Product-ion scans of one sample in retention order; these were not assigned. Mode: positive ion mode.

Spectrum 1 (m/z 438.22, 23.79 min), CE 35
[231.04, 16%] | [249.04, 100%] | [349.17, 19%] | [385.15, 14%] | [392.14, 20%]
[393.26, 10%] | [419.29, 14%] | [420.22, 61%] | [420.86, 67%] | [428.53, 13%]

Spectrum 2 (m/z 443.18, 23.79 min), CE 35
[289.13, 4%] | [357.32, 5%] | [399.18, 100%]

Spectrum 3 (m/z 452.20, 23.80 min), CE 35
[381.06, 5%] | [397.13, 5%] | [399.15, 6%] | [417.01, 100%] | [433.84, 3%]
[434.80, 47%]

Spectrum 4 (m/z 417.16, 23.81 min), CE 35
[149.09, 41%] | [167.16, 19%] | [169.15, 52%] | [213.24, 16%] | [233.15, 21%]
[257.21, 37%] | [277.22, 17%] | [373.21, 29%] | [397.16, 100%] | [399.32, 42%]

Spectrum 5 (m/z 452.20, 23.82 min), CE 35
[380.99, 6%] | [397.09, 5%] | [399.24, 7%] | [416.43, 15%] | [417.11, 100%]
[433.98, 8%] | [434.75, 41%]

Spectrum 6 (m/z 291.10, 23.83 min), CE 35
[189.15, 3%] | [246.14, 24%] | [248.22, 5%] | [274.18, 100%]

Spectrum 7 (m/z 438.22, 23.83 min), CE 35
[249.04, 59%] | [291.16, 19%] | [385.22, 16%] | [392.09, 18%] | [393.21, 20%]
[418.20, 19%] | [419.98, 14%] | [420.66, 100%] | [427.87, 14%] | [428.85, 18%]

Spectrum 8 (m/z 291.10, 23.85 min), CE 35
[189.23, 3%] | [246.15, 24%] | [248.17, 5%] | [274.14, 100%]

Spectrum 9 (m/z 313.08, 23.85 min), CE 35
[269.13, 100%]

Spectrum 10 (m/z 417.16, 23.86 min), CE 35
[149.17, 33%] | [167.05, 21%] | [169.18, 49%] | [215.10, 16%] | [231.05, 20%]
[233.20, 17%] | [257.12, 24%] | [373.37, 60%] | [397.14, 100%] | [399.28, 52%]

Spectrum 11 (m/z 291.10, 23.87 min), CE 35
[189.18, 4%] | [246.18, 25%] | [248.21, 4%] | [274.14, 100%]

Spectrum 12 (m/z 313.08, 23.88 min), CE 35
[269.14, 100%]

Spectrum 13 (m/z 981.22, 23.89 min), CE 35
[273.20, 5%] | [357.24, 13%] | [449.22, 9%] | [533.13, 11%] | [625.36, 4%]
[803.07, 7%] | [804.47, 28%] | [805.10, 100%]

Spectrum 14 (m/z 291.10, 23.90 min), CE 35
[189.21, 3%] | [245.36, 4%] | [246.21, 23%] | [248.13, 4%] | [274.10, 100%]

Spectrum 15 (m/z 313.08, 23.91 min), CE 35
[269.17, 100%]

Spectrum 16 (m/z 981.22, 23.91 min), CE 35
[273.27, 8%] | [357.19, 18%] | [449.17, 21%] | [533.10, 15%] | [625.21, 4%]
[627.37, 4%] | [803.28, 11%] | [804.52, 56%] | [805.19, 100%] | [962.81, 5%]

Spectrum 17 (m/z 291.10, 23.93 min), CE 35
[189.17, 3%] | [246.21, 22%] | [248.03, 5%] | [274.11, 100%]

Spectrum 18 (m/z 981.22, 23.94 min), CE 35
[357.25, 14%] | [448.72, 4%] | [449.38, 10%] | [533.01, 11%] | [625.39, 4%]
[803.11, 9%] | [804.43, 31%] | [805.20, 100%] | [961.99, 6%] | [963.06, 5%]

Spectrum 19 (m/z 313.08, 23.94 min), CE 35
[269.18, 100%]

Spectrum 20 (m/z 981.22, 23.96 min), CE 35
[273.21, 5%] | [357.12, 11%] | [449.17, 9%] | [533.10, 8%] | [625.20, 4%]
[803.11, 10%] | [804.94, 100%] | [937.51, 5%]

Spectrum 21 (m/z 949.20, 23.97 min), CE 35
[273.20, 17%] | [325.11, 21%] | [449.29, 13%] | [501.06, 14%] | [770.98, 11%]
[772.13, 33%] | [773.06, 100%] | [905.21, 6%] | [916.39, 5%] | [930.44, 5%]

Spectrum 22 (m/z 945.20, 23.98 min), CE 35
[271.16, 14%] | [323.12, 10%] | [447.14, 11%] | [499.04, 10%] | [768.39, 7%]
[769.13, 100%] | [901.45, 5%] | [912.22, 5%] | [926.26, 4%] | [927.39, 5%]

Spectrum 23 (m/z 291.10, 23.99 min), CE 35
[189.19, 3%] | [246.11, 24%] | [248.24, 5%] | [274.12, 100%]

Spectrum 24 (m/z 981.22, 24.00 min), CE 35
[357.21, 16%] | [449.19, 18%] | [533.16, 15%] | [802.96, 13%] | [803.92, 6%]
[804.96, 100%] | [936.36, 5%] | [937.62, 4%] | [962.16, 7%] | [963.28, 10%]

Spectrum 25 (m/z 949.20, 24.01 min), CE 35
[271.24, 4%] | [273.22, 11%] | [325.14, 15%] | [449.06, 11%] | [501.12, 8%]
[771.01, 10%] | [772.01, 31%] | [773.06, 100%] | [930.23, 5%] | [931.31, 6%]

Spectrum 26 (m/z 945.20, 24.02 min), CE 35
[271.21, 11%] | [323.07, 11%] | [447.10, 9%] | [498.87, 6%] | [676.50, 3%]
[769.08, 100%] | [901.30, 4%] | [924.28, 3%] | [926.30, 3%] | [927.18, 4%]

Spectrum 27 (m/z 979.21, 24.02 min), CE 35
[668.46, 9%] | [803.10, 100%] | [817.26, 17%] | [893.06, 8%] | [934.38, 9%]
[935.60, 9%] | [946.38, 12%] | [958.23, 12%] | [960.17, 43%] | [961.26, 9%]

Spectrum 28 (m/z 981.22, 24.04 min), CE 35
[273.21, 16%] | [357.13, 18%] | [449.24, 26%] | [801.28, 12%] | [804.36, 41%]
[805.18, 100%] | [936.51, 10%] | [959.40, 10%] | [962.53, 16%] | [963.45, 19%]

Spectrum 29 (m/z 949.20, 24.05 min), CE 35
[273.22, 15%] | [325.17, 9%] | [449.34, 7%] | [500.99, 8%] | [770.38, 6%]
[771.25, 5%] | [771.96, 10%] | [773.00, 100%] | [930.26, 5%] | [931.27, 6%]

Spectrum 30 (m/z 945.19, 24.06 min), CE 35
[271.22, 12%] | [323.22, 15%] | [447.21, 11%] | [499.03, 17%] | [768.60, 17%]
[769.21, 100%] | [901.29, 7%] | [912.38, 10%] | [913.55, 7%] | [926.39, 10%]

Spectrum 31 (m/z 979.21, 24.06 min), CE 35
[355.09, 13%] | [792.71, 13%] | [801.55, 15%] | [802.51, 33%] | [803.16, 100%]
[860.24, 14%] | [904.13, 22%] | [934.49, 14%] | [935.33, 17%] | [960.75, 23%]

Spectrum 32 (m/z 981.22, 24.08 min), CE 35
[357.20, 16%] | [533.28, 18%] | [703.41, 11%] | [802.32, 7%] | [803.09, 6%]
[805.18, 100%] | [893.34, 6%] | [960.18, 7%] | [962.43, 24%] | [963.27, 10%]

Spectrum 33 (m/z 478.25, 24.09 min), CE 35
[175.24, 51%] | [321.06, 19%] | [415.21, 33%] | [445.63, 14%] | [446.51, 19%]
[458.22, 31%] | [459.28, 16%] | [460.24, 100%] | [461.63, 23%] | [468.97, 38%]

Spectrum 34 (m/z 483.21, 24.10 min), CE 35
[289.17, 3%] | [291.20, 28%] | [463.24, 6%] | [465.18, 100%]

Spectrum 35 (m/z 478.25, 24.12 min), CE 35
[175.13, 57%] | [229.13, 20%] | [415.44, 48%] | [433.53, 30%] | [434.47, 47%]
[442.16, 32%] | [458.32, 44%] | [459.61, 60%] | [460.31, 100%] | [469.46, 21%]

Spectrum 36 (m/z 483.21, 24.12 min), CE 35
[289.10, 4%] | [291.12, 32%] | [463.28, 5%] | [465.23, 100%]

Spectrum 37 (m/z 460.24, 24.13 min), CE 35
[133.12, 6%] | [175.13, 100%] | [248.98, 6%] | [315.17, 4%] | [321.11, 14%]
[405.42, 4%] | [416.38, 9%] | [425.01, 4%] | [442.13, 11%] | [443.13, 6%]

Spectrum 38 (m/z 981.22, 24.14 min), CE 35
[449.21, 12%] | [533.27, 33%] | [803.04, 14%] | [804.34, 25%] | [805.17, 100%]
[933.36, 9%] | [948.51, 13%] | [949.71, 13%] | [961.96, 17%] | [963.40, 18%]

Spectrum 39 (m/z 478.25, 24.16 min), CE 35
[175.17, 100%] | [193.05, 34%] | [195.18, 41%] | [413.46, 16%] | [433.39, 16%]
[446.38, 16%] | [458.28, 14%] | [459.60, 26%] | [460.29, 29%] | [461.74, 15%]

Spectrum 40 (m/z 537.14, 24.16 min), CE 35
[287.21, 6%] | [289.16, 100%] | [493.51, 4%]

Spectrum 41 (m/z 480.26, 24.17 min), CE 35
[175.13, 100%] | [195.09, 63%] | [420.40, 4%] | [460.17, 4%] | [462.42, 7%]

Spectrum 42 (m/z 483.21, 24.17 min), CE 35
[245.25, 3%] | [247.07, 3%] | [287.14, 6%] | [289.15, 85%] | [291.11, 83%]
[439.31, 9%] | [463.27, 7%] | [465.24, 100%]

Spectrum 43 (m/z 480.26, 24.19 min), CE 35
[175.17, 100%] | [176.17, 5%] | [193.15, 3%] | [195.06, 62%] | [289.15, 4%]

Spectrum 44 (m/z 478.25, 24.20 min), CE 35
[175.25, 100%] | [193.18, 26%] | [195.16, 35%] | [413.50, 7%] | [414.43, 5%]
[434.35, 11%] | [446.22, 12%] | [458.06, 7%] | [460.23, 17%] | [468.27, 5%]

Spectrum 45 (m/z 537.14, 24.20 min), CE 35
[287.19, 6%] | [289.14, 100%] | [493.46, 4%]

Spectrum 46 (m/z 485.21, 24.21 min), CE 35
[247.18, 4%] | [289.07, 8%] | [291.12, 100%] | [441.29, 4%]

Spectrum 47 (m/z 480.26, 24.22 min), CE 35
[175.15, 100%] | [176.23, 6%] | [195.02, 60%] | [289.19, 4%]

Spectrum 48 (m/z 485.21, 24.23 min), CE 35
[247.14, 4%] | [289.19, 9%] | [291.12, 100%] | [441.28, 4%]

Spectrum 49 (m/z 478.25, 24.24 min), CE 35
[175.23, 100%] | [193.14, 37%] | [195.28, 17%] | [396.27, 8%] | [414.23, 20%]
[416.31, 11%] | [446.35, 8%] | [459.64, 11%] | [460.31, 20%] | [461.97, 14%]

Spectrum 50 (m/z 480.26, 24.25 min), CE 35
[175.19, 100%] | [176.23, 6%] | [193.17, 3%] | [195.06, 60%] | [289.16, 4%]

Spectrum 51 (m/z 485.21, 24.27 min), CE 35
[247.18, 5%] | [289.10, 9%] | [291.11, 100%] | [441.40, 4%]

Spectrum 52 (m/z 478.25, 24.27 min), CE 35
[175.22, 100%] | [193.10, 32%] | [195.10, 39%] | [409.26, 4%] | [434.29, 6%]
[446.32, 12%] | [458.24, 5%] | [459.68, 5%] | [460.40, 13%] | [461.96, 5%]

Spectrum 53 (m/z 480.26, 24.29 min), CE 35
[175.15, 100%] | [176.24, 6%] | [193.05, 3%] | [195.08, 68%] | [289.12, 5%]
[461.19, 4%]

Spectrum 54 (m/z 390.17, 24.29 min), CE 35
[126.98, 15%] | [215.14, 21%] | [231.05, 62%] | [233.10, 14%] | [249.04, 21%]
[309.27, 16%] | [319.17, 12%] | [336.07, 25%] | [337.06, 100%] | [354.99, 18%]

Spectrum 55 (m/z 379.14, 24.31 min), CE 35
[347.14, 100%]

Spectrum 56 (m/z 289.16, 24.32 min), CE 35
[235.13, 7%] | [253.07, 100%] | [271.05, 46%]

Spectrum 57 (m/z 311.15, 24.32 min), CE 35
[217.24, 5%] | [249.23, 100%] | [251.24, 26%] | [293.18, 64%]

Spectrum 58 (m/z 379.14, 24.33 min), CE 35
[347.18, 100%]

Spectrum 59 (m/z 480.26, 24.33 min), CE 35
[175.14, 100%] | [194.61, 7%] | [195.23, 51%] | [417.14, 3%] | [436.37, 5%]
[447.96, 4%] | [459.31, 4%] | [460.27, 7%] | [462.24, 18%] | [471.09, 6%]

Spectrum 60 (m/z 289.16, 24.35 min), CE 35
[235.14, 6%] | [253.09, 100%] | [271.01, 47%]

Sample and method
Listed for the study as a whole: Medicago truncatula, blank sample
MS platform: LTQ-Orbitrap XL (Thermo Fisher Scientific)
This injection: treatment: 18O-labeled; cultivar: Jemalong A17; tissue: shoot; organism: Medicago truncatula
Project: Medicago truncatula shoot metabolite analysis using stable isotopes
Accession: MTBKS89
